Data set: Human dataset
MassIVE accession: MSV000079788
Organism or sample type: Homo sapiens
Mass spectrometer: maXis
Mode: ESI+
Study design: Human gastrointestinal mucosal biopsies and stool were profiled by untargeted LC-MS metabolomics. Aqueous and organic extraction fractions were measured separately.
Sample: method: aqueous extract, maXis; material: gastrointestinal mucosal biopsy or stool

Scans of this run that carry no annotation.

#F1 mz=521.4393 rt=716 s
101.0705 | 48.7
169.1905 | 55.2
213.2154 | 49.3
268.9069 | 44.8
344.2066 | 52.0
347.8302 | 47.4
377.2094 | 100.0
378.2192 | 48.0
388.7966 | 49.3
474.3780 | 47.4

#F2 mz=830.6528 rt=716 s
117.0904 | 55.9
133.0863 | 65.2
169.1943 | 52.4
170.1996 | 54.4
213.2214 | 66.7
214.2244 | 39.2
257.2460 | 76.5
301.2735 | 100.0
302.2766 | 66.7
830.6530 | 57.4

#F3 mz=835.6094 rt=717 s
132.0802 | 0.8
184.0693 | 1.1
203.1452 | 0.9
234.0581 | 0.8
466.9221 | 0.9
563.8211 | 0.8
634.7172 | 1.1
693.4099 | 0.9
831.7246 | 0.9
835.6099 | 100.0

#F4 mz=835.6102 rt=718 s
173.1239 | 1.0
191.1213 | 1.0
213.2169 | 1.1
232.0311 | 1.1
238.1325 | 1.0
319.2593 | 1.0
493.2918 | 1.1
737.7133 | 1.1
828.5977 | 1.0
835.6099 | 100.0

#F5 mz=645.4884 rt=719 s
146.0872 | 3.7
184.0697 | 3.6
195.1067 | 4.4
261.9188 | 3.4
337.1989 | 4.1
344.2915 | 4.2
364.1776 | 3.4
415.8813 | 3.7
513.7100 | 4.2
645.4888 | 100.0

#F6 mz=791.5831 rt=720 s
121.0711 | 2.4
183.7840 | 2.9
184.0719 | 17.0
184.1129 | 3.0
186.1223 | 2.4
382.0380 | 2.5
544.2275 | 3.0
605.5451 | 3.1
611.9393 | 2.9
791.5818 | 100.0

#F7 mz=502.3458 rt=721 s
109.0704 | 9.0
133.0841 | 11.4
158.9652 | 8.4
269.9250 | 8.6
320.7848 | 9.2
333.1866 | 9.0
377.2084 | 10.7
423.2672 | 8.1
499.3990 | 32.4
502.3463 | 100.0

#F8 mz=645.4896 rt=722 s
162.9065 | 1.1
166.9809 | 1.1
186.9341 | 1.1
284.8109 | 1.1
313.2676 | 1.3
402.8553 | 1.1
505.4851 | 1.1
586.3242 | 1.1
597.9667 | 1.1
645.4896 | 100.0

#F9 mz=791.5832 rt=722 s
184.0731 | 10.6
185.0777 | 1.8
214.2371 | 1.4
239.0751 | 1.4
285.8114 | 1.8
287.1740 | 1.4
302.1417 | 1.5
338.8838 | 1.4
606.5528 | 1.6
791.5823 | 100.0

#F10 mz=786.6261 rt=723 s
113.1265 | 8.6
175.1278 | 7.8
177.1102 | 8.6
184.0728 | 100.0
213.2188 | 10.2
257.2449 | 23.6
258.2526 | 10.5
301.2719 | 7.9
345.3039 | 9.8
352.2895 | 10.6

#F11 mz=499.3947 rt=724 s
58.0732 | 3.4
289.1632 | 4.8
300.9785 | 3.5
304.9816 | 3.4
361.2401 | 3.4
383.4303 | 3.7
442.2170 | 3.4
448.2989 | 3.4
489.9909 | 3.4
499.3956 | 100.0

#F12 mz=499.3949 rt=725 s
115.9673 | 2.3
162.9040 | 3.0
181.0376 | 2.2
244.8882 | 2.2
254.9401 | 2.3
363.3626 | 2.5
389.2163 | 2.2
395.1248 | 2.5
468.8055 | 2.6
499.3945 | 100.0

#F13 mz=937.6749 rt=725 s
136.0735 | 3.5
152.0548 | 3.6
176.8604 | 3.2
203.1425 | 3.3
257.2655 | 3.9
302.1493 | 3.6
426.6807 | 3.1
791.1858 | 3.7
934.7029 | 3.3
937.6779 | 100.0

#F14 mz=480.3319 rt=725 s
96.9998 | 9.6
144.0761 | 15.8
149.0597 | 8.9
169.0240 | 10.7
319.0925 | 9.2
339.3231 | 9.9
384.1935 | 12.3
393.1990 | 10.2
405.2646 | 9.6
480.3335 | 100.0

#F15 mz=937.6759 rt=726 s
73.0711 | 2.3
157.1111 | 2.4
184.0752 | 2.2
187.1053 | 2.2
335.9045 | 2.0
537.3171 | 2.2
571.9973 | 1.9
709.6890 | 2.0
933.7184 | 1.9
937.6783 | 100.0

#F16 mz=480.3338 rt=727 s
145.0727 | 13.1
162.9071 | 13.5
169.1946 | 11.0
214.9068 | 12.9
233.9366 | 16.5
290.0579 | 11.2
336.1960 | 12.4
339.2862 | 14.4
371.7387 | 12.4
480.3334 | 100.0

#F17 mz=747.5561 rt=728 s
141.0690 | 2.7
184.0736 | 7.3
204.0899 | 2.3
217.0744 | 2.3
283.1929 | 2.3
307.2073 | 2.7
330.7874 | 2.8
351.2419 | 2.4
520.8940 | 2.4
747.5567 | 100.0

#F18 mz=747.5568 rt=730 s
157.0041 | 1.7
184.0740 | 4.1
214.2286 | 1.5
301.2872 | 1.7
407.2685 | 1.7
425.2786 | 3.2
479.3497 | 2.2
481.3078 | 2.7
535.4946 | 1.4
747.5574 | 100.0

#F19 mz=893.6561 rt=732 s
177.1097 | 2.0
208.2492 | 1.7
304.2807 | 1.7
341.2643 | 1.7
564.2581 | 2.1
616.2028 | 1.8
817.9816 | 2.2
886.1805 | 2.2
887.7019 | 2.2
893.6548 | 100.0

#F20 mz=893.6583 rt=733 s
133.0838 | 2.3
157.0875 | 1.4
169.2017 | 1.4
216.1342 | 1.5
302.2765 | 1.4
356.1532 | 1.4
428.2377 | 1.5
491.0779 | 1.7
817.7347 | 1.5
893.6576 | 100.0

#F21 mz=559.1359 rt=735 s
176.0308 | 11.2
224.0662 | 12.3
262.9364 | 9.9
357.0674 | 10.8
358.0689 | 11.5
410.8227 | 10.8
434.8960 | 12.6
475.2720 | 10.3
557.4440 | 100.0
559.1383 | 76.9

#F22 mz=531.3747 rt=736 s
145.8633 | 8.3
175.1379 | 7.8
213.2197 | 8.4
283.9696 | 8.7
289.1596 | 11.5
363.1738 | 11.9
447.3535 | 7.9
515.3170 | 10.3
529.3760 | 9.1
531.3727 | 100.0

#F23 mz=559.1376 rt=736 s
153.0541 | 7.4
203.0609 | 6.7
285.0136 | 6.6
298.9981 | 9.2
356.0775 | 8.2
391.7446 | 8.2
441.2133 | 6.6
557.4474 | 100.0
557.5186 | 13.3
559.1412 | 58.6

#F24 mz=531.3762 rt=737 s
124.0860 | 7.9
165.0168 | 7.9
179.1148 | 7.9
184.9504 | 8.6
202.9420 | 7.9
221.1385 | 8.8
333.1926 | 23.6
367.8308 | 8.3
475.4071 | 7.9
531.3751 | 100.0

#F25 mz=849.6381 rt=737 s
184.0767 | 2.4
228.0104 | 2.6
384.7456 | 2.2
422.1301 | 2.1
423.2335 | 2.4
429.1674 | 2.1
449.3802 | 2.1
519.2805 | 2.8
708.1450 | 2.2
849.6411 | 100.0

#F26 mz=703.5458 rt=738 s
136.0115 | 1.3
143.0146 | 1.3
184.0759 | 6.7
185.0792 | 3.3
203.0307 | 1.3
272.0151 | 1.3
284.8136 | 1.8
338.2022 | 1.4
701.5478 | 1.4
703.5458 | 100.0

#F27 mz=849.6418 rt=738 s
184.0747 | 2.9
257.2561 | 2.4
301.2780 | 2.5
430.3891 | 1.8
459.2966 | 1.7
519.2806 | 3.0
601.8111 | 1.6
661.6160 | 2.7
848.0579 | 2.2
849.6424 | 100.0

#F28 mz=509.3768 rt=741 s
134.0927 | 8.9
170.2042 | 9.9
228.1818 | 8.6
288.0970 | 7.9
306.3296 | 9.5
358.1572 | 8.3
447.3184 | 8.5
486.3847 | 11.4
506.8649 | 8.7
509.3770 | 100.0

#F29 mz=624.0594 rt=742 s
393.9877 | 3.5
415.9901 | 3.2
456.0057 | 3.6
478.0105 | 5.9
540.0285 | 12.9
558.0388 | 3.9
622.0563 | 100.0

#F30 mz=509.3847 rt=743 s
97.1037 | 10.1
123.1213 | 9.7
140.0101 | 10.4
180.1806 | 9.8
247.1513 | 9.2
299.1306 | 9.8
394.7660 | 10.1
466.2125 | 9.8
505.3630 | 9.8
509.3855 | 100.0

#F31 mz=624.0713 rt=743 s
393.9927 | 3.2
478.0157 | 5.3
540.0381 | 13.3
558.0505 | 5.0
622.0670 | 100.0

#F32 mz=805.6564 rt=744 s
184.0872 | 4.5
213.2295 | 2.5
275.2876 | 2.4
339.3145 | 3.0
368.7743 | 2.4
430.8770 | 2.6
463.2647 | 2.6
527.7592 | 2.5
650.6573 | 2.5
805.6561 | 100.0

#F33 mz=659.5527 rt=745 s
143.0432 | 3.8
189.9410 | 4.5
206.9944 | 3.8
333.1908 | 4.2
379.3136 | 4.6
490.4662 | 3.9
498.9329 | 3.9
593.1198 | 4.0
656.5219 | 4.7
659.5549 | 100.0

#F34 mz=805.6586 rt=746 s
113.1370 | 1.3
184.0861 | 2.8
336.3339 | 1.3
344.2581 | 1.4
365.2981 | 1.3
387.3219 | 1.6
527.6187 | 1.3
780.9727 | 1.6
804.1178 | 1.7
805.6592 | 100.0

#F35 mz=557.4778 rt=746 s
177.1300 | 3.3
223.1658 | 3.0
309.1469 | 3.2
328.2174 | 3.1
333.2186 | 5.3
416.3096 | 3.2
429.9830 | 3.3
445.2730 | 3.2
555.1597 | 5.0
557.4793 | 100.0

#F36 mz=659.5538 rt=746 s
161.1247 | 4.0
185.0178 | 4.3
205.1372 | 4.3
236.1818 | 4.6
251.1959 | 4.0
328.1886 | 4.0
394.7590 | 5.7
528.1074 | 4.0
656.5009 | 6.9
659.5533 | 100.0

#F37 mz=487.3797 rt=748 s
161.1456 | 18.3
162.9904 | 13.1
172.0485 | 13.3
189.0693 | 12.1
282.8105 | 11.3
295.8273 | 13.3
301.2935 | 11.1
345.2526 | 11.5
475.7067 | 12.9
487.3753 | 100.0

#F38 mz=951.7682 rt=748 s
117.1088 | 2.6
133.0955 | 2.6
221.1581 | 2.4
305.0090 | 2.9
368.7959 | 2.7
395.1915 | 2.4
602.0407 | 2.6
638.3232 | 2.8
888.5796 | 2.8
951.7672 | 100.0

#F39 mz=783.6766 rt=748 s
133.0945 | 18.8
146.9941 | 17.4
169.2095 | 35.4
175.1462 | 22.6
184.0869 | 100.0
213.2372 | 15.7
435.8706 | 12.1
511.1361 | 17.8
599.5421 | 13.5
781.5497 | 12.3

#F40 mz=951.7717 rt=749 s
98.9299 | 2.9
127.8533 | 3.9
184.0875 | 4.7
191.9177 | 3.1
229.2214 | 3.2
357.2380 | 3.3
406.3669 | 4.1
646.2141 | 3.0
667.3705 | 3.1
951.7694 | 100.0

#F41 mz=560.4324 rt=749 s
47.9122 | 9.4
279.2789 | 7.9
280.8891 | 7.9
333.2100 | 10.6
367.0886 | 8.2
486.6990 | 8.0
557.4821 | 53.1
557.5662 | 10.1
558.4868 | 16.9
560.4337 | 100.0

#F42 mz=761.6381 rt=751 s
125.0085 | 3.2
184.0881 | 100.0
185.0911 | 8.3
761.6353 | 35.9

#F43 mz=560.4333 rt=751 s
229.0557 | 11.3
274.9966 | 11.9
288.2390 | 12.0
290.1942 | 12.5
333.2109 | 23.0
485.3901 | 10.4
490.2767 | 10.7
557.4777 | 22.4
558.4855 | 26.4
560.4323 | 100.0

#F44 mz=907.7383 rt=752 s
129.1059 | 2.8
145.0868 | 2.4
184.0812 | 2.6
241.2694 | 2.4
285.8277 | 2.7
286.3085 | 3.3
305.9233 | 2.4
327.2479 | 2.4
384.7740 | 2.8
907.7388 | 100.0

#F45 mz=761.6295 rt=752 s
125.0082 | 4.5
184.0858 | 100.0
185.0889 | 5.1
761.6268 | 47.2

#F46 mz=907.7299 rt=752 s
77.1118 | 2.4
111.1221 | 2.2
184.0826 | 2.5
247.1814 | 2.3
247.9758 | 2.4
305.9989 | 3.0
438.7848 | 2.6
480.4180 | 2.6
510.0578 | 2.7
907.7297 | 100.0

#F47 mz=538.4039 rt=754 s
102.0716 | 8.7
176.0801 | 7.2
184.0822 | 7.5
224.1570 | 8.2
289.1768 | 7.8
355.8090 | 7.7
416.1101 | 9.3
497.3040 | 9.6
535.3511 | 10.5
538.4036 | 100.0

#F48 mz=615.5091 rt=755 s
205.1271 | 10.9
233.0710 | 10.7
329.2562 | 11.2
396.7516 | 10.9
505.8112 | 11.5
538.4335 | 11.0
558.0978 | 10.9
611.9592 | 16.0
612.4733 | 13.2
615.5144 | 100.0

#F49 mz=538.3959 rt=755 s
171.0343 | 7.7
270.2951 | 9.1
273.1740 | 7.3
289.1822 | 10.4
295.0026 | 7.2
316.0198 | 9.4
331.2212 | 7.2
345.2059 | 12.8
531.4065 | 10.8
538.3975 | 100.0

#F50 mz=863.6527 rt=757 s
284.0276 | 4.9
284.8185 | 4.9
301.1384 | 5.2
302.8172 | 5.9
327.9500 | 6.5
380.8174 | 5.0
675.6456 | 7.2
677.3517 | 5.0
688.7235 | 5.2
863.6569 | 100.0

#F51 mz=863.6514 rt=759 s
133.0913 | 3.0
199.0914 | 3.1
260.1109 | 3.0
264.2702 | 2.9
282.9824 | 3.2
284.8178 | 3.1
285.2741 | 3.0
516.4324 | 4.4
725.5663 | 4.8
863.6517 | 100.0

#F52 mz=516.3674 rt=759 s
197.0130 | 9.7
275.8487 | 10.0
278.9973 | 9.7
301.2788 | 9.5
333.1924 | 15.8
349.8953 | 14.1
391.2081 | 10.3
453.0390 | 11.1
471.3369 | 10.0
516.3700 | 100.0

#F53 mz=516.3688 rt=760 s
137.0974 | 12.2
175.1328 | 11.2
197.0187 | 11.7
316.2058 | 11.5
341.2394 | 11.2
390.2379 | 10.7
429.2771 | 10.5
456.1289 | 10.8
504.6029 | 11.3
516.3713 | 100.0

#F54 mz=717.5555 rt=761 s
184.0745 | 20.5
185.0876 | 8.1
190.9036 | 7.6
234.8831 | 8.5
264.2710 | 8.0
347.3013 | 8.0
350.2749 | 8.4
394.7412 | 7.9
422.0676 | 9.1
717.5539 | 100.0

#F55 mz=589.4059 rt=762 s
109.0954 | 11.6
289.1581 | 10.6
291.9874 | 10.7
333.1885 | 19.0
337.2513 | 10.4
392.2654 | 10.9
558.0117 | 19.3
583.1279 | 14.2
587.9041 | 11.6
589.4043 | 100.0

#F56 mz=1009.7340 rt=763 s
174.0956 | 10.4
284.8109 | 10.1
285.8047 | 16.0
336.1122 | 12.5
387.9189 | 10.1
390.9202 | 12.3
444.0832 | 11.1
564.8745 | 10.1
808.5795 | 9.7
1009.7311 | 100.0

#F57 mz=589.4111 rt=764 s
92.8709 | 18.8
104.9642 | 15.2
133.1011 | 14.5
181.1902 | 13.8
184.0752 | 15.6
252.8466 | 14.0
389.2164 | 22.9
558.0008 | 16.1
586.0535 | 19.0
589.4076 | 100.0

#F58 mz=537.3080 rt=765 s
169.0550 | 11.5
239.7641 | 10.7
242.9046 | 11.0
286.9607 | 11.6
312.1710 | 12.3
368.6819 | 17.2
373.1850 | 10.3
424.2576 | 10.5
465.1329 | 11.6
537.3052 | 100.0

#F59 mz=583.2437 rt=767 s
162.9112 | 1.9
235.1288 | 1.8
249.1861 | 1.7
281.0852 | 1.8
284.8100 | 1.7
342.9165 | 1.8
485.9904 | 2.3
558.0267 | 4.5
580.7831 | 1.7
583.2444 | 100.0

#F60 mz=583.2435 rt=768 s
99.0830 | 2.0
101.0755 | 2.0
233.1232 | 2.4
258.9156 | 1.9
435.4835 | 2.0
475.9868 | 4.4
496.0198 | 2.0
521.1982 | 1.9
558.0211 | 5.3
583.2449 | 100.0

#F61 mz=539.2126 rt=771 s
147.0425 | 3.1
189.0948 | 4.0
191.1757 | 1.9
253.8557 | 2.6
256.9179 | 2.3
312.1708 | 2.1
405.7328 | 2.0
526.2015 | 2.1
537.6281 | 2.5
539.2128 | 100.0

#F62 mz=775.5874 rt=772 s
133.0872 | 8.3
184.0715 | 33.1
219.1822 | 8.6
282.2769 | 7.9
283.2730 | 7.9
287.0055 | 11.0
359.3307 | 8.8
459.2483 | 7.9
710.2078 | 8.7
775.5874 | 100.0

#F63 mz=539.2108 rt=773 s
167.1067 | 7.1
184.0697 | 10.7
333.1898 | 9.8
339.2717 | 6.3
383.3250 | 6.8
395.0869 | 6.5
399.0818 | 8.1
521.3703 | 6.3
537.6095 | 9.6
539.2108 | 100.0

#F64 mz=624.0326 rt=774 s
475.9917 | 3.2
477.9879 | 5.3
540.0041 | 13.4
558.0148 | 5.9
622.0288 | 100.0

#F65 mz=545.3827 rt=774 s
169.0291 | 12.3
310.0077 | 11.9
342.7221 | 11.0
420.6825 | 12.5
462.2265 | 13.7
494.0059 | 26.8
504.3148 | 19.8
507.2742 | 16.2
542.2111 | 16.6
545.3792 | 100.0

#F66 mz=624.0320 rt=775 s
393.9692 | 4.0
475.9910 | 3.9
477.9889 | 6.4
540.0052 | 13.7
558.0150 | 4.9
622.0291 | 100.0
624.0316 | 3.2

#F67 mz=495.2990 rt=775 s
115.9687 | 8.9
145.0656 | 8.2
184.0758 | 8.8
184.1291 | 10.3
286.9473 | 10.3
297.0086 | 11.0
324.9745 | 8.2
325.0050 | 8.1
355.1943 | 8.5
495.2968 | 100.0

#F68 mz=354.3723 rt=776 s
102.0923 | 9.1
104.1086 | 7.0
130.0753 | 6.3
173.0062 | 6.8
184.0709 | 28.2
256.2685 | 6.6
257.0806 | 6.3
284.2933 | 51.9
285.2987 | 9.1
354.3714 | 100.0

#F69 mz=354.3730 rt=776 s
102.0920 | 11.4
116.1042 | 7.1
134.0483 | 6.5
148.0865 | 7.0
180.1731 | 6.6
184.0727 | 21.6
190.9982 | 6.7
284.2968 | 48.6
285.3016 | 15.2
354.3727 | 100.0

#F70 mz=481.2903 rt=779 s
106.0808 | 12.6
123.9863 | 12.1
148.1220 | 12.8
169.0241 | 11.7
172.9908 | 11.3
191.0085 | 10.8
215.0531 | 13.2
236.2476 | 12.1
282.9634 | 11.9
481.2874 | 100.0

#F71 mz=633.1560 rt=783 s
158.9622 | 6.8
184.8907 | 6.4
208.0329 | 6.5
225.0596 | 8.6
285.0114 | 12.4
299.0670 | 7.1
356.0785 | 10.8
357.0693 | 14.7
373.1193 | 8.1
633.1568 | 100.0

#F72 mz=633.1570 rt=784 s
162.9077 | 11.6
184.8915 | 18.2
223.0613 | 14.7
224.0669 | 13.5
284.8210 | 12.2
285.0122 | 16.8
357.0710 | 19.9
359.1248 | 12.2
492.8263 | 11.9
633.1551 | 100.0

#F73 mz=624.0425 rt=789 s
393.9757 | 3.5
455.9945 | 3.4
475.9991 | 3.6
477.9962 | 5.9
540.0135 | 12.6
558.0239 | 4.4
622.0392 | 100.0

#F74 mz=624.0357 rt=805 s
475.9955 | 3.0
477.9911 | 5.6
540.0087 | 13.4
558.0182 | 4.3
622.0318 | 100.0

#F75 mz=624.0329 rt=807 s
393.9699 | 3.5
455.9854 | 3.6
475.9934 | 3.9
477.9881 | 4.3
540.0048 | 13.9
558.0158 | 5.1
622.0292 | 100.0

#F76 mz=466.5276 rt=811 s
109.0990 | 14.5
155.0113 | 13.5
158.9888 | 19.1
184.8858 | 13.5
189.8406 | 12.9
192.0572 | 13.3
298.3452 | 16.6
359.2005 | 18.2
397.2100 | 13.9
466.5269 | 100.0

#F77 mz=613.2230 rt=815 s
116.0592 | 1.7
145.9699 | 1.7
146.9129 | 2.4
169.0242 | 2.0
207.8182 | 2.1
210.0075 | 1.7
244.8537 | 1.9
302.1479 | 2.0
485.7385 | 1.9
613.2228 | 100.0

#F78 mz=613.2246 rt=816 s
151.0202 | 6.4
153.8128 | 8.7
158.9646 | 6.8
166.0937 | 7.2
189.0934 | 7.6
284.8406 | 6.7
557.1478 | 9.6
558.0187 | 7.4
611.3856 | 7.3
613.2252 | 100.0

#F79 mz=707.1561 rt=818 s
184.0685 | 12.0
223.0599 | 10.0
225.0575 | 8.2
286.0038 | 8.1
301.0573 | 10.3
355.0645 | 11.2
356.0623 | 14.5
357.0600 | 16.4
361.0208 | 12.3
707.1574 | 100.0

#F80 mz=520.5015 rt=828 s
123.1145 | 9.8
184.2133 | 10.1
190.9011 | 9.4
209.0900 | 12.0
264.2665 | 100.0
265.2689 | 25.4
315.1843 | 10.6
339.9601 | 10.2
351.2421 | 8.9
354.1570 | 10.2

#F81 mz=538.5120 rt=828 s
252.2644 | 15.4
264.2645 | 100.0
265.2672 | 24.1
266.2746 | 5.9
282.2749 | 13.8
283.2801 | 4.5
520.4971 | 5.9

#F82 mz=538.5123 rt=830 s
184.8857 | 4.1
252.2648 | 11.0
264.2636 | 100.0
265.2681 | 24.8
282.2748 | 25.2
283.2767 | 9.9
389.1098 | 4.4
520.5024 | 5.7
535.3172 | 6.7
536.3196 | 7.5

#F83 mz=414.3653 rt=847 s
116.0477 | 26.3
148.0837 | 7.9
170.0621 | 7.9
172.1102 | 9.7
203.0774 | 8.6
207.1139 | 7.8
236.0694 | 7.9
331.1879 | 8.0
335.9327 | 8.8
414.3634 | 100.0

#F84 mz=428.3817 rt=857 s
90.9753 | 4.1
158.8478 | 4.6
187.0239 | 5.7
206.8880 | 4.4
257.0930 | 4.2
310.9632 | 5.3
327.2206 | 11.3
339.1902 | 6.7
381.2444 | 4.7
428.3818 | 100.0

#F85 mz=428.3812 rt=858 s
112.9517 | 3.9
140.8996 | 3.9
165.1191 | 3.3
232.0675 | 5.1
280.0602 | 3.9
327.2183 | 3.8
372.1785 | 3.7
413.3706 | 3.3
416.8076 | 3.4
428.3803 | 100.0

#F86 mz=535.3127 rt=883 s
158.9615 | 11.9
231.0928 | 12.3
255.0516 | 17.6
343.2092 | 10.7
344.2196 | 10.7
345.0056 | 11.9
369.0014 | 11.7
533.3282 | 24.4
533.4700 | 14.6
535.3149 | 100.0

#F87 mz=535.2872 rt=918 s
158.0140 | 8.5
184.8974 | 8.6
190.8886 | 9.3
214.0719 | 9.3
221.9902 | 11.5
255.0410 | 10.8
343.2018 | 13.1
533.2850 | 8.8
533.3267 | 9.4
535.2894 | 100.0

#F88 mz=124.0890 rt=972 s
96.0704 | 14.6
103.9522 | 11.3
105.0637 | 10.0
106.0690 | 19.8
107.0629 | 8.7
108.0689 | 11.8
118.9782 | 10.2
121.0884 | 10.2
122.0994 | 18.5
124.0885 | 100.0

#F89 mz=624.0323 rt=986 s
415.9704 | 3.0
475.9933 | 3.9
477.9883 | 5.2
540.0042 | 12.0
558.0151 | 5.1
622.0286 | 100.0
624.0312 | 3.0

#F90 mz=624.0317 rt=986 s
393.9690 | 3.5
475.9916 | 3.3
477.9876 | 5.5
540.0046 | 13.2
558.0143 | 3.8
622.0284 | 100.0

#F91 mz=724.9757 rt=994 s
120.0806 | 46.1
129.1007 | 28.9
153.0638 | 20.2
622.0275 | 41.1
681.9551 | 45.1
683.9482 | 24.2
701.9597 | 100.0
703.9627 | 83.8
711.9487 | 41.7
713.9552 | 20.9

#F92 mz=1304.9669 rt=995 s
276.1653 | 12.0
622.0146 | 14.0
683.9532 | 32.7
701.9569 | 100.0
702.9654 | 21.3
703.9611 | 66.4
704.9594 | 15.9
711.9422 | 33.7
1303.0747 | 14.8
1304.9590 | 19.9

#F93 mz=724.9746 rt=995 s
586.3477 | 13.0
602.0188 | 17.7
681.9603 | 18.4
683.9529 | 14.0
701.9584 | 100.0
703.9559 | 41.6
704.9455 | 16.2
704.9900 | 13.1
705.9658 | 24.7
711.9650 | 13.4

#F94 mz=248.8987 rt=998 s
113.9656 | 20.5
115.9600 | 100.0
124.0866 | 15.5
133.9694 | 39.7
137.9603 | 13.0
146.9484 | 10.8
148.0846 | 21.1
174.9023 | 15.8
187.8644 | 11.1
203.0572 | 12.5

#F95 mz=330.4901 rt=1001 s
172.8618 | 69.7
190.8710 | 100.0
192.9100 | 19.9
200.8689 | 22.3
202.8675 | 54.4
208.8837 | 81.4
226.8913 | 65.7
246.8598 | 55.1
248.8650 | 21.4
264.8715 | 40.5

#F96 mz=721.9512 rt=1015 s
214.9240 | 17.6
534.2012 | 18.0
556.6265 | 21.4
582.0152 | 20.9
583.6163 | 18.3
637.9453 | 23.3
656.6872 | 19.5
701.9560 | 100.0
702.9558 | 21.4
711.9607 | 19.0

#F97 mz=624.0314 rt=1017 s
477.9863 | 4.7
540.0037 | 12.2
558.0140 | 3.6
622.0289 | 100.0

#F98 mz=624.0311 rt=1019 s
393.9688 | 3.4
477.9872 | 5.4
540.0042 | 11.8
558.0140 | 4.3
622.0285 | 100.0
